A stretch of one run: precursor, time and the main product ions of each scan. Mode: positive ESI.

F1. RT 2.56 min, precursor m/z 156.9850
77.0372	0.075
97.0335	0.034
101.0628	0.054
103.0506	0.036
105.0464	0.044
105.0701	0.034
113.0203	0.052
114.9641	0.068
114.9973	0.145
115.0520	0.068
116.9761	0.093
117.9557	0.034
119.0357	1.000
119.1313	0.169
120.0348	0.081
129.0762	0.055
130.0620	0.278
132.0960	0.034
137.0207	0.047
139.0146	0.033
141.0043	0.231
142.0281	0.049
142.0411	0.036
142.0611	0.034
143.0394	0.034
155.0614	0.042

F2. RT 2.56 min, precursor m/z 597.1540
146.9563	0.286
182.0954	0.220
185.1344	0.225
190.9776	0.194
196.0570	0.178
215.9798	0.204
249.9989	0.178
274.0352	0.322
277.9918	0.174
279.0580	0.373
290.0132	1.000
290.0275	0.260
338.1169	0.352
343.0465	0.189
362.0687	0.173
366.0697	0.342
368.9894	0.214
377.0675	0.301
391.1011	0.265
397.2054	0.189
408.0562	0.209
413.0486	0.214
443.0417	0.236
467.3657	0.286
474.0862	0.255
481.1777	0.184
485.0544	0.322
489.0768	0.238
496.0450	0.260
532.0196	0.240
533.0688	0.490
535.0864	0.194
553.0668	0.424
557.1296	0.342
561.1633	0.184
569.0489	0.209

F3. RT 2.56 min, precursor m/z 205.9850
83.0158	0.149
102.0124	0.095
123.0412	0.090
126.9088	0.226
126.9461	0.192
141.9927	0.134
144.0135	0.252
149.0231	0.100
150.0551	0.412
151.0374	0.095
160.0354	0.146
162.0544	0.128
163.0444	0.195
163.0803	0.128
165.0120	1.000
165.0716	0.103
166.0252	0.163
166.9605	0.175
167.0399	0.095
167.9302	0.092
168.0228	0.257
170.0368	0.344
170.1107	0.098
177.0524	0.121
178.0466	0.393
178.0874	0.143
183.0238	0.175
185.0363	0.105
188.0564	0.135
189.0112	0.110
189.0574	0.118
190.0328	0.093
190.0540	0.126
190.0740	0.123
191.0382	0.248

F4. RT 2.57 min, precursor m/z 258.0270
81.0723	0.029
102.0949	0.050
109.9686	0.022
111.0563	0.036
123.1156	0.103
133.0028	0.050
142.0759	0.048
167.0547	0.143
172.0189	0.023
175.0476	0.033
176.9592	0.033
189.0539	0.022
193.0458	0.046
194.0775	1.000
195.0823	0.050
195.9986	0.025
206.0846	0.044
216.0750	0.022
216.0938	0.048
218.0455	0.035
219.0581	0.039
220.9982	0.029
225.0555	0.027
232.0878	0.033
234.0736	0.086
234.0873	0.025
242.0379	0.022
242.1540	0.029
243.0565	0.075
243.1113	0.027
244.0434	0.035

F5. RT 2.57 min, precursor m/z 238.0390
119.0256	0.129
131.9797	0.076
151.0725	0.092
152.0546	0.205
154.9877	0.089
158.0022	0.106
158.1648	0.089
164.0586	0.070
177.0876	0.305
178.0944	0.148
178.1139	0.078
179.0694	0.187
183.0635	0.068
183.9339	0.074
192.0845	0.096
195.0383	0.072
195.1010	0.333
195.9949	0.102
196.0178	0.068
196.0533	0.168
197.0400	0.094
197.1153	0.098
198.0296	0.187
199.0173	0.094
199.0812	0.094
200.0195	0.147
200.0459	0.142
205.2567	0.111
209.0734	0.067
210.0631	0.137
220.0576	0.074
220.0812	1.000
222.0288	0.102
222.1406	0.092
223.0274	0.356

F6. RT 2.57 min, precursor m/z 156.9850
54.0344	0.026
73.9418	0.018
87.0034	0.015
92.0253	0.024
112.0296	0.010
116.9775	0.018
119.0362	1.000
119.0895	0.029
120.0096	0.010
120.0453	0.025
130.0641	0.072
131.0667	0.057
132.0541	0.012
132.0725	0.019
133.0569	0.014
134.0432	0.014
137.0406	0.012
138.0004	0.027
139.9986	0.014
143.0541	0.018

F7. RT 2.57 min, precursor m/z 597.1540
110.0675	0.152
189.9798	0.194
190.9894	0.143
192.0004	0.147
215.9812	0.126
245.0186	0.122
248.9935	0.417
249.9970	0.219
262.0028	0.160
276.0164	0.244
276.0276	0.426
277.9976	0.169
289.0233	0.139
289.9881	0.341
290.0154	1.000
292.0166	0.530
294.9972	0.147
303.0016	0.194
327.0144	0.131
352.9751	0.152
363.0305	0.122
363.9842	0.126
364.0298	0.308
364.0459	0.163
364.1418	0.211
429.1290	0.126
445.1151	0.152
451.0393	0.278
465.2024	0.126
468.0628	0.135
477.0739	0.169
485.3497	0.249
497.1601	0.354
506.0639	0.147
509.0644	0.303
563.2446	0.185

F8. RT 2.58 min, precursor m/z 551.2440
123.1012	0.385
158.0410	0.365
220.0348	0.406
221.0314	0.354
226.0421	0.365
235.1077	0.375
235.9876	0.385
245.9912	0.886
274.0481	0.365
277.9929	0.857
278.0033	0.388
284.1379	0.385
287.0555	0.427
290.0998	0.448
292.0157	0.865
294.0314	0.365
303.9713	0.375
304.0643	0.823
304.1030	0.354
307.2057	0.394
316.0580	0.635
332.0786	0.542
333.8172	0.385
334.0826	0.573
358.0922	0.344
367.0412	0.475
376.0714	0.405
381.1051	0.396
400.9794	0.365
430.1495	0.406
489.0481	0.396
495.9805	0.375
514.9726	0.490
519.1582	0.354
534.0482	1.000
537.0870	0.344

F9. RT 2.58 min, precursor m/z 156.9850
84.9702	0.041
92.0275	0.042
101.0572	0.031
105.0660	0.023
110.0052	0.037
111.9926	0.017
114.9635	0.019
117.0565	0.017
117.0799	0.068
119.0351	1.000
119.1262	0.029
130.0634	0.064
131.0776	0.021
137.9997	0.812
138.0765	0.024
139.9957	0.045
142.0696	0.021

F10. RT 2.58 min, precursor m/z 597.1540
102.0901	0.240
130.9924	0.148
136.0562	0.314
145.0100	0.484
157.0108	0.194
171.0237	0.280
172.0975	0.200
179.0164	0.277
181.0041	0.271
195.0189	0.142
197.0084	0.317
199.0134	0.764
211.0181	0.250
215.0330	0.242
223.0198	0.645
225.0365	0.455
241.0404	0.185
249.0163	0.123
250.0039	0.274
251.0143	0.195
251.0274	0.524
253.0267	1.000
254.0303	0.145
261.0072	0.145
290.0138	0.160
292.9948	0.136
304.0150	0.234
309.0342	0.185
336.1585	0.139
363.0361	0.416
371.0586	0.130
371.1208	0.136
371.1539	0.173
409.0323	0.120
467.0652	0.126
469.3669	0.182

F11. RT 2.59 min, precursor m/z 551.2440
136.0614	0.291
149.0673	0.251
165.0580	0.476
191.0089	0.246
193.9726	0.211
197.1225	0.476
200.9687	0.185
222.9840	0.251
223.0145	0.226
250.0639	0.180
270.0187	0.246
283.0717	0.221
284.0024	0.236
288.1741	0.341
315.9830	0.181
322.0384	0.236
346.1853	0.361
351.0273	0.326
360.0599	0.251
360.0892	0.353
361.0589	0.241
374.0355	0.231
380.0815	0.226
387.9485	0.276
408.0953	0.246
418.1021	0.271
429.0970	0.211
443.1734	0.246
463.9790	0.206
467.0620	0.206
476.0560	0.311
487.0418	0.185
491.2201	0.291
504.2057	0.271
524.2451	0.216
551.2458	1.000

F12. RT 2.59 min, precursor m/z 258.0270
83.0527	0.264
118.0298	0.163
133.0006	0.273
137.0253	0.365
165.0569	0.180
169.0713	0.185
172.0351	0.365
173.9637	0.198
175.9804	0.605
176.9796	0.211
178.9764	0.185
184.1366	0.154
193.9866	0.290
194.0908	0.209
195.0912	0.581
197.0067	0.207
202.1219	0.563
215.1122	0.165
215.1234	0.194
216.0160	0.830
216.0414	0.209
216.0988	0.167
216.1704	0.335
217.0035	0.452
219.0225	0.238
219.9680	0.241
219.9922	0.160
234.0775	1.000
239.0276	0.409
239.0538	0.282
240.0592	0.271
242.0401	0.736
243.0822	0.194
244.0172	0.320
244.0520	0.197

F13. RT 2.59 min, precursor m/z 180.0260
119.0355	0.021
121.0499	0.014
135.0664	0.081
136.0625	0.035
137.0453	0.013
153.0750	0.042
162.0777	1.000
163.0614	0.079
163.0788	0.106

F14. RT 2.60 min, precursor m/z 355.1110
162.0776	0.155
163.0784	0.023
180.0885	1.000
180.2011	0.022
181.0904	0.133

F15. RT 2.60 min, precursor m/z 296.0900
136.0608	0.270
137.0623	0.042
164.0930	1.000
165.0919	0.060
165.9522	0.014
181.0449	0.053
184.9651	0.017
192.0545	0.045
197.0402	0.023
211.0207	0.017
211.0555	0.015
212.9550	0.015
215.0444	0.019
221.0631	0.017
225.0325	0.024
238.0768	0.025
239.0476	0.020
239.0690	0.116
240.0716	0.015
251.0216	0.024
255.0888	0.024
256.0395	0.055
257.0535	0.070
257.0658	0.063
257.0833	0.023
263.0476	0.020
264.0840	0.080
267.0513	0.017
267.0660	0.043
268.0741	0.020
269.0298	0.018
280.0387	0.084
281.0395	0.017
281.0596	0.026
281.0887	0.022
282.0387	0.017

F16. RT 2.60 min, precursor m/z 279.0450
123.0456	0.062
123.1303	0.085
136.0626	0.065
139.0325	0.059
162.0570	0.053
181.0248	0.063
192.0548	0.191
193.0127	0.067
195.9651	0.081
196.0582	0.050
197.0228	0.065
201.0468	1.000
202.0485	0.171
207.0625	0.098
211.0348	0.074
212.0354	0.070
220.1019	0.049
222.0704	0.055
222.1097	0.078
224.0272	0.056
232.0984	0.078
237.0359	0.053
239.0484	0.489
239.1697	0.059
250.1096	0.047
262.0700	0.076
263.0486	0.080
264.0576	0.055
264.0859	0.958
265.0878	0.105

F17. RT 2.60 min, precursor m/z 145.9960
91.0583	0.024
103.0574	0.028
118.0697	0.039
121.0509	0.029
128.0492	1.000
128.0714	0.024
129.0466	0.032

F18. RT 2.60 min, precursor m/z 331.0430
181.0642	0.041
183.0782	0.081
185.0616	0.324
186.0643	0.037
193.0608	0.046
209.0650	0.040
211.0731	0.147
212.0755	0.042
228.0761	0.047
239.0683	0.089
240.0744	0.043
241.0862	0.188
243.0635	0.199
243.0961	0.040
244.0683	0.044
245.0821	0.044
267.0666	0.228
269.0806	0.830
270.0777	0.104
270.0909	0.077
271.0593	0.295
272.0646	0.037
284.0894	0.080
285.0761	0.392
286.0781	0.050
287.0912	0.050
289.0718	0.780
290.0729	0.120
291.0680	0.060
291.0843	0.039
295.0595	0.288
295.0747	0.070
296.0615	0.058
313.0709	1.000
314.0742	0.192
315.0724	0.056

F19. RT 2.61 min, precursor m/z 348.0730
169.0762	0.088
181.0646	0.059
185.0582	0.076
209.0587	0.157
211.0797	0.084
218.1028	0.215
225.0266	0.049
225.0453	0.061
239.0715	0.118
241.0850	0.119
243.0597	0.069
243.0797	0.048
267.0646	0.275
267.0845	0.047
268.0662	0.050
269.0795	0.259
271.0573	0.107
284.0927	0.576
285.0783	1.000
286.0800	0.165
289.0728	0.412
290.0762	0.068
295.0607	0.264
302.1009	0.874
303.1089	0.155
313.0714	0.802
314.0732	0.138
315.0700	0.253
330.0947	0.486
330.1137	0.107
331.0731	0.073
331.0895	0.228
331.1116	0.055
332.0810	0.056
333.0823	0.170
333.0974	0.056

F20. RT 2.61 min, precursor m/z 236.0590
136.0562	0.028
136.0648	0.066
167.0272	0.110
175.0884	0.047
178.0724	0.036
181.0067	0.028
181.0749	0.031
182.0153	0.039
183.0819	0.033
186.0785	0.028
187.0835	0.028
189.0475	0.035
194.0123	0.042
194.0301	0.030
194.9812	0.050
195.0228	0.110
196.0053	0.028
196.0253	0.031
196.0492	0.071
197.0392	0.735
198.0433	0.083
199.0150	0.167
204.0882	1.000
205.0890	0.086
209.0597	0.039
210.0770	0.040
211.0753	0.237
215.0498	0.062
217.0954	0.199
217.1133	0.028
218.0002	0.028
218.1020	0.178
220.0814	0.036
221.0120	0.060
223.0777	0.032
224.0436	0.065

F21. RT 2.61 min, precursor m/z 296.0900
97.0275	0.054
123.0415	0.064
136.0614	1.000
137.0656	0.146
145.0063	0.047
145.0325	0.082
157.0100	0.044
164.0933	0.791
165.0974	0.076
172.9978	0.060
181.0434	0.102
192.0539	0.497
193.0177	0.066
197.0358	0.057
201.0600	0.209
211.0280	0.201
215.0490	0.082
223.0263	0.052
223.0521	0.091
236.1081	0.078
238.0701	0.052
239.0466	0.123
239.0709	0.105
249.0338	0.061
255.0698	0.050
256.0499	0.049
257.0037	0.048
257.0313	0.086
257.0597	0.375
264.0863	0.378
267.0410	0.063
267.0618	0.052
278.0913	0.084
280.0381	0.150
280.1169	0.051
281.0570	0.177

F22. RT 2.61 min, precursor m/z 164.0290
71.0651	0.081
82.0377	0.046
92.0468	0.108
109.0575	0.082
110.0324	0.043
119.0342	0.265
119.0474	0.079
119.1307	0.143
120.0153	0.157
120.0382	0.249
121.0463	0.075
121.1639	0.103
122.0520	0.044
123.0481	0.048
127.0575	0.049
135.0337	0.111
135.0689	0.082
135.0897	0.046
136.0697	0.606
137.0429	0.038
139.0490	0.062
145.0315	0.044
145.0546	0.043
145.1076	0.040
148.0386	1.000
149.0213	0.051
149.0453	0.321
149.0733	0.062
150.0340	0.057

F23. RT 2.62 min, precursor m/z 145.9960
62.9869	0.025
91.0518	0.060
103.9508	0.045
104.0559	0.034
119.0367	0.063
119.0522	0.036
120.0438	0.034
120.0806	0.036
121.0477	0.057
121.0749	0.081
121.1625	0.023
128.0495	1.000
128.1326	0.037
128.1455	0.034
129.0453	0.026
129.0533	0.110
130.0260	0.024
133.0910	0.026

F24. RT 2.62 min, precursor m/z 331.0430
142.0620	0.127
169.1071	0.186
185.0587	0.496
186.0928	0.234
209.0606	0.127
211.0738	0.133
217.0742	0.155
229.0557	0.107
239.0670	0.171
243.0674	0.377
245.0860	0.156
247.9988	0.103
267.0743	0.212
269.0798	0.798
270.0846	0.241
271.0430	0.180
271.0614	0.250
271.1010	0.133
272.0667	0.110
273.0139	0.129
284.0933	0.266
285.0774	0.611
286.0261	0.112
286.0749	0.149
289.0192	0.128
289.0709	1.000
289.9215	0.114
295.0583	0.375
304.0857	0.123
313.0674	0.863
313.0944	0.290
314.0656	0.122
314.0854	0.260
315.1104	0.112
315.1291	0.490
317.1122	0.114

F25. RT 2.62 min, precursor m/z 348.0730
138.0557	0.175
146.0647	0.301
174.0411	0.279
175.0730	0.127
202.0438	0.123
202.0856	0.115
239.0593	0.120
241.0863	0.164
243.0596	0.117
267.0597	0.329
267.0751	0.127
269.0811	0.170
271.0589	0.107
283.0744	0.109
284.0901	0.780
285.0742	0.983
286.1692	0.181
289.0629	0.160
289.0726	0.352
291.0774	0.154
295.0534	0.301
302.1040	0.714
302.1194	0.218
303.0990	0.189
306.0508	0.128
309.0883	0.134
311.0724	0.273
311.0999	0.147
313.0701	1.000
319.0703	0.156
321.0830	0.108
329.0749	0.133
330.0959	0.636
331.0919	0.254
331.1076	0.132
333.0846	0.236

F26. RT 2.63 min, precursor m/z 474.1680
130.9775	0.092
136.0599	0.166
147.1368	0.120
181.0434	0.172
212.0112	0.168
223.0290	0.090
229.0398	0.126
237.0006	0.117
244.9971	0.117
253.0194	0.116
257.0591	0.290
263.1065	0.245
269.0599	0.129
270.0624	0.115
274.0925	0.089
285.0586	0.140
286.0159	0.161
289.0130	0.087
303.1099	0.103
309.1478	0.267
327.1170	1.000
327.1366	0.694
328.1272	0.165
329.1119	0.127
339.1317	0.360
342.1590	0.127
354.0067	0.089
357.1466	0.099
357.2536	0.099
391.1333	0.197
403.4807	0.246
410.1632	0.140
421.1443	0.137
433.0552	0.168
457.1271	0.215
459.0874	0.122

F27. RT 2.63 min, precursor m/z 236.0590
152.0470	0.063
154.9445	0.062
155.9895	0.050
156.9663	0.057
165.0882	0.063
166.9891	0.051
167.0129	0.070
167.0274	0.178
169.0542	0.053
176.0661	0.079
182.0160	0.058
193.9964	0.080
194.0158	0.096
194.9889	0.157
195.0235	0.227
195.9218	0.060
196.9599	0.050
197.0021	0.047
197.0394	1.000
198.0305	0.094
198.0448	0.075
199.0078	0.073
199.0215	0.070
204.0829	0.265
205.0766	0.050
207.0696	0.085
210.0847	0.067
215.0463	0.256
215.2446	0.058
217.0476	0.122
218.0048	0.068
218.0530	0.067
219.0305	0.053
219.0394	0.049
220.0651	0.088
222.0493	0.089

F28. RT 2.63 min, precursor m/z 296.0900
70.0680	0.064
86.0968	0.078
136.0595	0.119
136.0749	0.128
155.0305	0.066
164.0927	1.000
165.0555	0.070
165.0993	0.066
167.0752	0.067
174.0619	0.102
181.0415	0.118
190.0422	0.074
192.0574	0.196
193.0163	0.078
196.0838	0.079
211.0213	0.165
211.0345	0.092
225.0361	0.193
239.0510	0.156
240.0743	0.061
251.0313	0.071
254.0045	0.058
256.0353	0.084
257.0306	0.206
257.0593	0.533
264.0830	0.703
265.0634	0.066
265.0902	0.140
267.0468	0.089
279.0644	0.057
279.1147	0.082
280.1085	0.292
280.1239	0.075
281.0647	0.074
281.1203	0.105
282.0893	0.089

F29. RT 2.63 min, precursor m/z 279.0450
123.0388	0.045
170.0409	0.046
195.0554	0.061
198.9793	0.065
201.0470	1.000
202.0457	0.087
216.0677	0.057
221.0630	0.048
239.0468	0.081
240.0519	0.045
250.1112	0.074
262.0705	0.200
263.0373	0.051
264.0894	0.195
265.1021	0.058

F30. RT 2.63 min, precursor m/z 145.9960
78.9949	0.344
91.0500	0.145
92.0481	0.167
102.0139	0.147
103.9577	0.195
104.0101	0.275
104.0501	0.137
104.9571	0.488
104.9656	0.079
105.9524	0.144
106.0073	0.147
117.0530	0.373
117.0729	0.432
118.0642	0.531
119.0672	0.393
120.0756	0.157
121.0013	0.255
121.0547	0.344
127.0568	0.177
128.0309	0.218
128.0453	1.000
128.0551	0.510
129.9981	0.714
130.0095	0.283
131.0466	0.144
132.0602	0.147

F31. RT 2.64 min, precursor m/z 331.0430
93.0668	0.210
121.0662	0.218
144.0518	0.193
165.0558	0.215
175.0877	0.190
179.0705	0.306
195.0559	0.601
206.0809	0.210
215.0747	0.209
217.0415	0.337
225.0291	0.221
235.1010	0.267
236.1387	0.204
248.0071	0.318
249.1090	0.261
251.9704	0.193
256.1069	0.213
267.0709	0.213
269.0818	0.479
269.1123	1.000
271.0763	0.183
271.0979	0.223
273.0050	0.182
283.0753	0.170
285.0775	0.201
285.1003	0.411
286.0882	0.261
290.9778	0.241
291.0124	0.224
291.0551	0.221
293.0177	0.550
295.0645	0.228
305.1380	0.182
313.0715	0.370
315.1162	0.485
316.1325	0.179

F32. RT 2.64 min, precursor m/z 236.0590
149.0163	0.390
149.0246	0.214
152.0629	0.228
155.0310	0.153
155.0455	0.198
156.9878	0.154
158.9939	0.246
176.0709	0.235
189.0815	0.375
194.9847	0.154
195.0260	0.486
195.0441	0.169
195.1042	0.372
195.9322	1.000
195.9925	0.151
196.0126	0.163
196.0580	0.473
197.0019	0.441
197.0239	0.216
197.0385	0.510
197.9319	0.231
197.9828	0.176
197.9914	0.179
198.0921	0.242
198.9851	0.191
199.0092	0.254
199.0195	0.331
199.0403	0.294
204.0566	0.154
204.0917	0.206
207.0689	0.162
211.0690	0.176
218.0923	0.300
220.0181	0.184
220.0869	0.227
221.1064	0.151

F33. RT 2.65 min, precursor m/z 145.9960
62.9305	0.056
65.0042	0.088
78.0419	0.096
87.9924	0.053
88.9788	0.052
91.0506	0.399
94.0311	0.082
103.0595	0.245
103.9573	0.468
106.0658	0.049
107.0617	0.049
117.0629	0.165
118.0643	0.102
118.9789	0.042
119.0412	0.042
119.0504	0.172
119.0900	0.069
120.0422	0.196
120.0772	0.119
122.0632	0.086
127.0557	0.069
128.0501	1.000
128.0597	0.410
129.0581	0.043
130.0081	0.195
130.0707	0.059

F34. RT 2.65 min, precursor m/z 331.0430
85.0283	0.363
103.0514	0.418
110.9813	0.423
115.0499	1.000
121.0654	0.429
128.0639	0.368
130.0836	0.492
135.0468	0.363
159.0783	0.357
167.0721	0.385
175.0721	0.445
177.0482	0.445
197.0424	0.353
199.0774	0.357
223.9649	0.484
225.0180	0.439
233.0797	0.364
243.0914	0.508
248.0887	0.352
253.0087	0.764
269.0883	0.346
269.1152	0.704
271.0691	0.348
274.1262	0.385
275.0921	0.767
287.1211	0.352
288.0877	0.418
289.0844	0.599
290.0686	0.808
291.0285	0.477
291.0468	0.491
293.0221	0.468
313.1075	0.439
314.0813	0.373
315.1199	0.893
316.1831	0.467

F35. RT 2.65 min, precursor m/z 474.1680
74.0255	0.395
129.0921	0.362
152.0560	0.521
166.0535	0.560
209.0087	0.302
215.1331	0.604
223.0162	0.280
229.9717	0.274
237.0449	0.329
239.0210	0.598
248.0763	0.538
249.1578	0.296
255.2410	0.329
263.1046	0.535
265.1198	0.280
269.0068	0.299
278.1390	0.324
299.9946	0.307
319.1142	0.340
327.1167	1.000
334.1345	0.302
342.1501	0.316
346.1464	0.439
358.1337	0.295
376.1916	0.373
377.1245	0.291
391.1290	0.485
392.2181	0.302
393.0660	0.373
393.1003	0.520
395.2667	0.384
414.0694	0.433
428.1287	0.653
429.1119	0.785
456.0817	0.428
456.1301	0.285

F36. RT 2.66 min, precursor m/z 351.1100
83.0491	0.014
99.0450	0.020
107.0490	0.012
111.0463	0.028
121.0610	0.017
123.0425	0.017
135.0738	0.012
139.0721	0.016
162.0780	0.148
163.0706	0.035
165.0590	0.019
167.0716	0.041
168.0676	0.013
179.0727	0.016
180.0883	1.000
181.0847	0.036
181.0953	0.025
185.0838	0.016
191.0713	0.042
193.0872	0.016
207.1044	0.021
209.0774	0.025
211.7798	0.013
225.1031	0.016
231.1042	0.021
235.0968	0.021
240.0218	0.014
244.0896	0.013
253.1009	0.015
253.1139	0.017
272.1025	0.017
275.0928	0.023
307.1233	0.013
311.0312	0.023
311.9667	0.014
333.1311	0.066

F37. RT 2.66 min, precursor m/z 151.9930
69.9530	0.015
72.9400	0.024
81.0152	0.025
81.0677	0.014
96.0460	0.017
109.0290	0.015
109.0539	0.038
109.0688	0.013
110.0346	0.047
113.9630	0.055
115.0606	0.023
124.0789	0.012
134.0632	0.014
135.0305	1.000
136.0152	0.271
136.0400	0.014
137.0277	0.023
138.0010	0.039
138.0146	0.011
138.0591	0.014

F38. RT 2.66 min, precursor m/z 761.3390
328.1261	0.282
347.0215	0.111
347.1027	0.116
349.0863	0.144
351.1375	0.248
357.0946	0.107
369.1713	0.103
375.1044	0.126
393.1066	0.178
394.1230	0.204
395.1254	0.093
414.0488	0.194
431.3539	0.128
467.1455	0.101
467.1663	0.095
514.0588	0.105
516.4505	0.107
531.1609	0.219
533.1488	0.318
534.1627	0.115
575.5593	0.213
577.0860	0.095
577.1766	0.093
619.2016	0.101
639.1518	0.124
716.2972	0.099
725.2417	0.095
725.3754	0.132
726.1238	0.277
726.2529	0.175
728.2390	0.475
729.2460	0.097
743.2578	1.000
744.2410	0.318
745.0417	0.095
746.2522	0.317

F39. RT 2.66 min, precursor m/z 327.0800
98.0942	0.179
130.0481	0.204
164.0568	0.490
171.1089	0.243
199.0451	0.169
210.0704	0.167
214.0502	0.192
215.1422	0.220
219.9914	0.266
221.0874	0.169
224.9337	0.204
227.0459	0.181
229.1530	0.440
233.0370	0.188
241.0127	0.469
243.0180	0.190
243.1376	0.221
250.1316	0.164
257.0536	0.518
261.0318	0.263
262.0452	0.277
265.1196	0.561
266.0987	0.185
267.1150	0.203
271.0543	0.181
278.1344	0.172
283.0260	0.414
287.0904	0.176
288.0643	0.197
291.1253	0.252
302.0216	0.179
308.0287	0.541
309.1480	0.266
310.0855	0.250
313.0797	0.189
327.0822	1.000

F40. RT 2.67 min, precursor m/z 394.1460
85.0642	0.207
86.0937	0.049
102.0567	0.034
136.0644	0.118
152.1146	0.042
166.0528	0.079
166.0827	0.029
167.0552	0.044
167.0685	0.041
168.0531	0.040
176.0713	0.029
180.0877	0.045
188.0858	0.075
188.1131	0.035
193.0373	0.037
200.0641	0.047
218.0805	0.037
220.1181	1.000
221.1227	0.123
235.0929	0.030
252.0732	0.030
264.1538	0.036
266.1210	0.049
278.0841	0.045
279.1383	0.028
280.1387	0.051
312.1852	0.028
334.1401	0.064
349.0991	0.029
351.1278	0.043
358.1381	0.065
376.1278	0.039
376.1488	0.071
378.1971	0.050
380.1363	0.084
394.1471	0.137

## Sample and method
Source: Lecanicillium psalliotae
Acquired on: Xevo TQ MS
This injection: medium: oats; strain: H35
Study: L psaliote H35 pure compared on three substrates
